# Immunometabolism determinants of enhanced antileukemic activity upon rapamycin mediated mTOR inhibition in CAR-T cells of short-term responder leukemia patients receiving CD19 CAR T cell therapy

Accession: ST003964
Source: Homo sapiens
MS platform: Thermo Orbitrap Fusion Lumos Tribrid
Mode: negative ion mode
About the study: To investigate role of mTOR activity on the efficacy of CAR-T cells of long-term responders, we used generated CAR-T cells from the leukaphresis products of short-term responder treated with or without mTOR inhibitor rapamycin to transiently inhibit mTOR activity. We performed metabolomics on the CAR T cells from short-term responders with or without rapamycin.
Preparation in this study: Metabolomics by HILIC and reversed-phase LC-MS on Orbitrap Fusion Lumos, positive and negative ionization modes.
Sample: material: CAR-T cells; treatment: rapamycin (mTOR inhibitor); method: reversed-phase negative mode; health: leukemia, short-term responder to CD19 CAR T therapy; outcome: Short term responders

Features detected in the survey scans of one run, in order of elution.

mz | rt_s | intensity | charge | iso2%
217.0424 | 691 | 7.4e4 | - | -
269.1393 | 691 | 1.2e5 | - | -
449.2027 | 692 | 6.4e4 | - | -
329.1607 | 693 | 1.4e5 | - | -
327.1450 | 693 | 8.8e4 | - | -
162.9989 | 693 | 2.5e5 | - | -
137.0244 | 693 | 1.2e5 | - | -
119.9075 | 693 | 7.1e4 | - | -
226.9949 | 694 | 6.9e5 | - | -
213.1132 | 694 | 2.1e5 | - | -
147.0063 | 694 | 1.4e5 | - | -
301.1658 | 694 | 9.3e4 | - | -
225.1133 | 694 | 8.0e4 | - | -
211.1339 | 694 | 1.0e5 | - | -
339.1447 | 694 | 7.7e4 | - | -
295.1188 | 694 | 7.6e4 | - | -
355.0645 | 695 | 9.3e4 | - | -
118.9267 | 696 | 7.2e4 | - | -
155.0714 | 696 | 2.3e5 | - | -
273.1342 | 696 | 2.1e5 | - | -
185.0819 | 696 | 1.8e5 | - | -
345.2283 | 696 | 9.0e4 | - | -
193.0506 | 696 | 8.4e4 | - | -
146.9660 | 696 | 6.9e4 | - | -
231.1601 | 696 | 6.6e4 | - | -
211.0000 | 697 | 6.3e5 | - | -
247.1371 | 697 | 1.8e5 | - | -
167.0714 | 697 | 7.5e4 | - | -
281.1396 | 697 | 6.6e4 | - | -
206.9885 | 697 | 4.6e5 | - | -
223.0284 | 697 | 3.8e5 | - | -
171.1027 | 697 | 2.5e5 | - | -
241.0390 | 697 | 9.8e4 | - | -
453.2342 | 697 | 6.8e4 | - | -
223.0953 | 698 | 4.1e5 | - | -
196.9844 | 698 | 2.1e5 | - | -
233.0241 | 698 | 6.9e4 | - | -
139.1129 | 699 | 1.1e5 | - | -
183.1027 | 699 | 9.2e4 | - | -
291.0827 | 699 | 8.6e4 | - | -
389.1816 | 699 | 1.1e5 | - | -
379.1973 | 699 | 7.8e4 | - | -
465.2339 | 700 | 9.3e4 | - | -
168.0303 | 700 | 6.9e4 | - | -
256.1553 | 700 | 6.8e4 | - | -
191.1078 | 700 | 2.8e5 | - | -
273.0963 | 702 | 3.2e5 | - | -
361.1504 | 702 | 9.6e4 | - | -
378.9182 | 702 | 7.2e4 | - | -
173.0031 | 703 | 2.2e5 | - | -
219.0449 | 703 | 6.7e4 | - | -
193.0094 | 704 | 3.5e5 | - | -
271.0207 | 704 | 2.8e5 | - | -
203.1108 | 704 | 2.2e5 | - | -
159.1027 | 704 | 1.6e5 | - | -
345.1555 | 704 | 1.5e5 | - | -
399.9949 | 704 | 8.7e4 | - | -
329.9550 | 704 | 8.5e4 | - | -
445.2079 | 704 | 7.5e4 | - | -
421.0329 | 704 | 7.1e4 | - | -
427.0234 | 704 | 6.9e4 | - | -
192.9921 | 704 | 6.5e4 | - | -
350.0128 | 705 | 2.7e5 | - | -
289.1657 | 705 | 1.5e5 | - | -
339.9837 | 705 | 8.9e4 | - | -
253.0304 | 705 | 8.2e4 | - | -
322.0182 | 705 | 7.3e4 | - | -
471.0296 | 705 | 6.9e4 | - | -
233.1547 | 705 | 6.8e4 | - | -
445.2444 | 705 | 6.5e4 | - | -
135.0063 | 705 | 1.6e5 | - | -
118.9268 | 705 | 9.8e4 | - | -
104.9958 | 705 | 7.6e4 | - | -
359.2075 | 705 | 6.8e4 | - | -
273.1705 | 706 | 7.7e4 | - | -
236.0962 | 706 | 2.2e5 | - | -
256.1554 | 706 | 8.4e4 | - | -
245.1758 | 706 | 8.1e4 | - | -
499.0230 | 706 | 6.5e4 | - | -
223.0199 | 707 | 3.5e5 | - | -
473.0265 | 707 | 6.5e4 | - | -
173.9262 | 708 | 1.6e5 | - | -
367.1749 | 708 | 8.4e4 | - | -
257.1394 | 708 | 4.9e5 | - | -
187.0188 | 708 | 1.6e5 | - | -
259.1549 | 709 | 2.9e5 | - | -
403.1974 | 709 | 1.5e5 | - | -
239.1289 | 709 | 7.7e4 | - | -
199.0000 | 709 | 1.4e5 | - | -
221.0819 | 709 | 7.7e4 | - | -
254.1762 | 710 | 4.1e5 | - | -
200.9980 | 710 | 2.4e5 | - | -
279.1235 | 710 | 2.4e5 | - | -
296.1481 | 710 | 1.7e5 | - | -
316.9480 | 710 | 1.3e5 | - | -
299.0264 | 710 | 9.2e4 | - | -
239.0924 | 710 | 2.4e5 | - | -
203.0135 | 710 | 1.4e5 | - | -
292.9875 | 710 | 7.4e4 | - | -
415.2338 | 710 | 7.3e4 | - | -
531.0096 | 711 | 6.7e4 | - | -
295.1186 | 711 | 8.3e4 | - | -
475.0041 | 711 | 7.7e4 | - | -
261.1526 | 712 | 2.2e5 | - | -
272.1865 | 712 | 1.1e5 | - | -
183.0073 | 712 | 8.8e4 | - | -
519.0285 | 712 | 8.0e4 | - | -
246.9834 | 712 | 7.6e4 | - | -
207.0073 | 713 | 1.1e5 | - | -
164.9273 | 713 | 8.4e4 | - | -
459.2237 | 713 | 7.5e4 | - | -
341.1605 | 713 | 1.7e5 | - | -
163.8975 | 713 | 7.5e4 | - | -
453.0005 | 713 | 6.6e4 | - | -
384.9353 | 713 | 6.5e4 | - | -
313.0314 | 714 | 1.5e5 | - | -
213.0157 | 715 | 1.2e5 | - | -
217.0292 | 715 | 6.7e4 | - | -
245.1213 | 715 | 6.5e4 | - | -
283.1184 | 715 | 8.8e4 | - | -
310.9311 | 715 | 7.5e4 | - | -
335.8910 | 715 | 7.4e4 | - | -
427.0231 | 715 | 6.7e4 | - | -
357.0379 | 715 | 6.4e4 | - | -
257.0044 | 716 | 4.3e5 | - | -
313.1657 | 716 | 1.8e5 | - | -
159.0073 | 716 | 1.2e5 | - | -
363.1426 | 716 | 8.7e4 | - | -
483.0295 | 716 | 6.9e4 | - | -
225.1133 | 716 | 6.6e4 | - | -
243.0065 | 716 | 3.2e5 | - | -
311.1501 | 716 | 2.1e5 | - | -
283.1549 | 716 | 1.5e5 | - | -
253.1080 | 716 | 8.5e4 | - | -
223.1340 | 716 | 8.0e4 | - | -
295.1551 | 717 | 3.5e5 | - | -
238.0847 | 717 | 1.7e5 | - | -
549.0199 | 717 | 7.8e4 | - | -
465.0006 | 717 | 6.8e4 | - | -
221.0040 | 717 | 3.0e5 | - | -
340.9867 | 717 | 7.1e4 | - | -
590.2372 | 718 | 9.2e4 | - | -
163.0015 | 718 | 8.1e4 | - | -
309.1712 | 719 | 8.9e4 | - | -
248.9605 | 719 | 1.8e5 | - | -
167.0714 | 719 | 1.2e5 | - | -
361.0322 | 719 | 8.7e4 | - | -
371.2074 | 719 | 7.9e4 | - | -
258.9832 | 719 | 6.5e4 | - | -
211.0975 | 720 | 3.0e5 | - | -
237.0356 | 720 | 1.8e5 | - | -
341.1968 | 720 | 1.7e5 | - | -
245.1758 | 720 | 7.8e4 | - | -
233.1547 | 720 | 7.4e4 | - | -
400.9886 | 720 | 6.7e4 | - | -
231.0065 | 720 | 5.0e5 | - | -
485.0265 | 720 | 7.3e4 | - | -
281.1415 | 720 | 7.3e4 | - | -
187.1340 | 720 | 7.2e4 | - | -
208.9843 | 721 | 4.7e5 | - | -
167.0126 | 721 | 9.3e4 | - | -
216.9928 | 722 | 1.9e5 | - | -
272.9802 | 722 | 1.5e5 | - | -
355.1761 | 722 | 1.0e5 | - | -
433.2079 | 722 | 8.6e4 | - | -
173.1183 | 722 | 1.1e5 | - | -
287.1500 | 722 | 8.5e4 | - | -
371.1709 | 722 | 8.2e4 | - | -
255.0873 | 722 | 6.8e4 | - | -
245.0231 | 723 | 1.1e5 | - | -
306.9835 | 723 | 7.3e4 | - | -
176.9979 | 723 | 5.9e5 | - | -
297.1708 | 723 | 4.2e5 | 1 | -
237.1110 | 723 | 4.0e5 | - | -
197.1183 | 723 | 1.1e5 | - | -
375.2023 | 723 | 1.1e5 | - | -
167.1078 | 723 | 1.0e5 | - | -
325.1659 | 723 | 7.7e4 | - | -
521.2598 | 723 | 7.5e4 | - | -
165.0194 | 723 | 7.3e4 | - | -
270.1710 | 724 | 1.6e5 | - | -
519.0288 | 724 | 7.1e4 | - | -
369.1914 | 724 | 7.1e4 | - | -
401.1819 | 724 | 6.6e4 | - | -
151.0013 | 724 | 9.9e4 | - | -
236.9794 | 725 | 8.5e4 | - | -
285.0365 | 726 | 1.2e5 | - | -
359.0336 | 726 | 7.8e4 | - | -
303.1814 | 726 | 1.5e5 | - | -
503.0360 | 726 | 8.2e4 | - | -
243.0258 | 726 | 7.4e4 | - | -
244.9854 | 727 | 6.4e5 | - | -
217.1265 | 727 | 2.2e5 | - | -
253.1080 | 727 | 1.2e5 | - | -
274.0200 | 727 | 9.0e4 | - | -
327.1811 | 727 | 9.0e4 | - | -
152.9969 | 727 | 4.1e5 | - | -
322.1297 | 727 | 2.1e5 | - | -
343.1762 | 727 | 8.2e4 | - | -
270.9830 | 727 | 7.1e4 | - | -
255.0261 | 728 | 4.6e5 | - | -
159.1027 | 728 | 3.1e5 | - | -
417.2132 | 728 | 1.9e5 | - | -
215.0135 | 728 | 1.4e5 | - | -
429.2129 | 728 | 9.3e4 | - | -
405.0390 | 728 | 8.5e4 | - | -
255.1236 | 728 | 8.3e4 | - | -
477.0384 | 728 | 7.7e4 | - | -
385.1867 | 729 | 9.3e4 | - | -
289.0108 | 729 | 6.0e5 | - | -
164.9969 | 729 | 3.6e5 | - | -
257.1758 | 729 | 2.5e5 | - | -
128.9968 | 729 | 2.2e5 | - | -
185.1183 | 729 | 1.7e5 | - | -
323.1501 | 729 | 1.6e5 | - | -
345.2284 | 729 | 1.3e5 | - | -
549.0197 | 729 | 8.6e4 | - | -
359.1711 | 729 | 8.3e4 | - | -
458.9905 | 729 | 7.4e4 | - | -
357.0614 | 730 | 2.0e5 | - | -
235.0198 | 730 | 1.7e5 | - | -
151.0401 | 730 | 1.0e5 | - | -
493.0328 | 730 | 8.4e4 | - | -
199.0188 | 730 | 7.3e4 | - | -
250.9948 | 731 | 6.1e5 | - | -
271.1550 | 731 | 3.3e5 | - | -
273.1706 | 731 | 2.5e5 | - | -
224.9793 | 731 | 1.7e5 | - | -
364.9870 | 731 | 8.8e4 | - | -
205.0093 | 732 | 5.6e5 | - | -
247.0197 | 732 | 2.1e5 | - | -
225.0158 | 732 | 1.9e5 | - | -
132.9909 | 732 | 1.7e5 | - | -
321.1345 | 732 | 1.6e5 | - | -
152.0354 | 732 | 1.1e5 | - | -
515.0358 | 732 | 7.4e4 | - | -
303.0269 | 732 | 3.4e5 | - | -
223.0975 | 732 | 1.8e5 | - | -
331.1763 | 732 | 1.2e5 | - | -
310.1638 | 733 | 4.4e5 | - | -
329.2334 | 733 | 1.8e5 | - | -
210.9825 | 733 | 1.4e5 | - | -
357.1918 | 733 | 1.7e5 | - | -
264.1580 | 733 | 1.3e5 | - | -
477.2339 | 733 | 8.8e4 | - | -
468.9935 | 734 | 8.3e4 | - | -
269.0417 | 734 | 1.6e5 | - | -
236.9986 | 734 | 1.5e5 | - | -
293.1393 | 734 | 1.2e5 | - | -
239.1289 | 734 | 1.1e5 | - | -
265.0303 | 734 | 1.1e5 | - | -
581.0261 | 734 | 8.7e4 | - | -
295.1550 | 734 | 8.6e4 | - | -
306.9832 | 734 | 7.4e4 | - | -
195.0072 | 735 | 1.7e5 | - | -
339.1812 | 735 | 1.2e5 | - | -
325.1657 | 735 | 8.1e4 | - | -
229.1081 | 735 | 8.1e4 | - | -
138.0197 | 735 | 7.4e4 | - | -
389.1815 | 735 | 1.1e5 | - | -
340.9865 | 735 | 8.7e4 | - | -
481.0327 | 735 | 7.5e4 | - | -
225.1497 | 736 | 3.6e5 | - | -
327.1810 | 736 | 9.4e4 | - | -
209.0818 | 737 | 4.2e5 | - | -
463.2184 | 737 | 1.2e5 | - | -
193.0999 | 737 | 1.9e5 | - | -
303.2178 | 737 | 1.1e5 | - | -
345.2281 | 737 | 9.5e4 | - | -
227.1289 | 738 | 2.8e5 | - | -
269.1392 | 738 | 9.4e4 | - | -
393.0385 | 738 | 9.2e4 | - | -
326.1877 | 738 | 8.8e4 | - | -
400.9881 | 738 | 7.8e4 | - | -
209.0037 | 739 | 4.8e5 | - | -
190.9936 | 739 | 3.5e5 | - | -
283.0207 | 739 | 3.2e5 | - | -
173.1183 | 739 | 2.8e5 | - | -
211.0975 | 739 | 1.6e5 | - | -
445.2445 | 739 | 9.2e4 | - | -
475.0421 | 739 | 8.3e4 | - | -
565.0324 | 739 | 8.1e4 | - | -
389.0438 | 739 | 7.8e4 | - | -
145.0082 | 740 | 1.8e5 | - | -
535.0419 | 740 | 9.2e4 | - | -
355.1760 | 740 | 7.9e4 | - | -
419.1924 | 740 | 1.2e5 | - | -
219.8456 | 740 | 7.6e4 | - | -
265.0300 | 741 | 1.0e5 | - | -
419.0344 | 741 | 8.7e4 | - | -
431.2287 | 741 | 3.0e5 | - | -
294.9827 | 741 | 1.8e5 | - | -
181.0871 | 741 | 1.5e5 | - | -
129.9364 | 741 | 1.5e5 | - | -
477.2339 | 741 | 1.1e5 | - | -
301.1657 | 741 | 1.1e5 | - | -
274.9952 | 742 | 7.3e5 | - | -
373.1866 | 742 | 1.8e5 | - | -
447.2236 | 742 | 1.6e5 | - | -
271.1185 | 742 | 1.1e5 | - | -
521.2597 | 743 | 1.4e5 | - | -
509.0259 | 743 | 8.6e4 | - | -
331.0210 | 744 | 3.5e5 | - | -
343.2126 | 744 | 1.4e5 | - | -
269.1392 | 744 | 1.3e5 | - | -
405.0387 | 744 | 1.2e5 | - | -
321.0174 | 744 | 7.0e5 | - | -
179.0714 | 744 | 1.3e5 | - | -
459.0293 | 744 | 1.1e5 | - | -
194.9243 | 744 | 1.0e5 | - | -
449.2393 | 744 | 9.9e4 | - | -
283.0574 | 744 | 8.7e4 | - | -
555.0088 | 744 | 8.0e4 | - | -
185.0031 | 745 | 3.1e5 | - | -
168.9897 | 745 | 1.6e5 | - | -
162.9825 | 745 | 8.2e4 | - | -
248.9982 | 745 | 4.7e5 | - | -
231.0250 | 745 | 1.3e5 | - | -
529.0131 | 745 | 1.2e5 | - | -
439.0413 | 745 | 8.7e4 | - | -
174.9988 | 746 | 5.3e5 | - | -
253.0103 | 746 | 3.9e5 | - | -
116.9958 | 746 | 3.4e5 | - | -
241.1446 | 746 | 2.8e5 | - | -
166.0510 | 746 | 1.5e5 | - | -
297.0367 | 746 | 1.5e5 | - | -
461.2393 | 746 | 1.2e5 | - | -
421.0325 | 746 | 1.1e5 | - | -
301.0113 | 746 | 6.8e5 | - | -
254.1761 | 746 | 4.4e5 | - | -
251.1266 | 746 | 2.5e5 | - | -
255.1602 | 746 | 1.7e5 | - | -
371.2065 | 746 | 1.2e5 | - | -
533.0060 | 746 | 1.1e5 | - | -
287.0323 | 747 | 4.8e5 | - | -
142.9926 | 747 | 2.3e5 | - | -
317.1970 | 747 | 1.4e5 | - | -
137.0020 | 747 | 1.1e5 | - | -
490.9961 | 747 | 1.1e5 | - | -
569.0243 | 747 | 8.7e4 | - | -
415.2338 | 747 | 1.5e5 | - | -
477.0007 | 747 | 1.2e5 | - | -
577.0320 | 747 | 1.1e5 | - | -
201.0768 | 747 | 9.0e4 | - | -
208.0614 | 748 | 2.8e5 | - | -
340.9864 | 748 | 1.2e5 | - | -
255.0063 | 749 | 6.3e5 | - | -
211.0975 | 749 | 2.4e5 | - | -
393.1531 | 749 | 1.7e5 | - | -
251.0313 | 749 | 1.4e5 | - | -
378.9835 | 749 | 1.3e5 | - | -
581.0258 | 749 | 1.2e5 | - | -
127.0012 | 749 | 1.1e5 | - | -
327.1811 | 749 | 1.1e5 | - | -
277.0300 | 749 | 1.0e5 | - | -
233.0042 | 750 | 3.1e5 | - | -
179.0126 | 750 | 2.1e5 | - | -
234.9835 | 750 | 1.8e5 | - | -
274.9761 | 750 | 1.6e5 | - | -
521.0064 | 750 | 1.0e5 | - | -
327.2177 | 750 | 5.9e5 | - | -
198.9824 | 750 | 2.7e5 | - | -
267.0259 | 750 | 1.9e5 | - | -
237.1131 | 750 | 1.8e5 | - | -
553.0324 | 750 | 1.3e5 | - | -
557.0063 | 750 | 1.3e5 | - | -
366.9835 | 750 | 1.2e5 | - | -
447.0476 | 750 | 1.1e5 | - | -
549.0198 | 750 | 1.1e5 | - | -
547.0223 | 750 | 1.0e5 | - | -
260.9972 | 751 | 7.3e5 | - | -
271.1913 | 751 | 2.8e5 | - | -
279.0258 | 751 | 1.9e5 | - | -
317.0429 | 751 | 1.6e5 | - | -
571.0224 | 751 | 1.5e5 | - | -
444.9943 | 751 | 1.2e5 | - | -
279.1264 | 751 | 1.1e5 | - | -
388.9868 | 751 | 1.1e5 | - | -
245.0219 | 751 | 1.1e5 | - | -
555.0088 | 751 | 9.9e4 | - | -
389.0438 | 751 | 9.6e4 | - | -
257.0224 | 751 | 1.4e5 | - | -
287.1863 | 751 | 1.3e5 | - | -
194.9882 | 752 | 4.3e5 | - | -
309.1715 | 752 | 1.3e5 | - | -
265.0103 | 753 | 5.9e5 | - | -
301.0481 | 753 | 2.4e5 | - | -
285.1706 | 753 | 2.3e5 | - | -
505.2652 | 753 | 1.6e5 | - | -
268.9853 | 753 | 6.6e5 | - | -
266.1511 | 753 | 4.0e5 | - | -
403.1973 | 753 | 1.2e5 | - | -
113.9890 | 753 | 1.2e5 | - | -
197.0031 | 754 | 5.5e5 | - | -
377.0438 | 754 | 1.6e5 | - | -
509.0445 | 754 | 1.2e5 | - | -
497.0448 | 754 | 1.2e5 | - | -
519.0281 | 754 | 1.1e5 | - | -
475.0418 | 754 | 1.1e5 | - | -
525.0003 | 754 | 1.1e5 | - | -
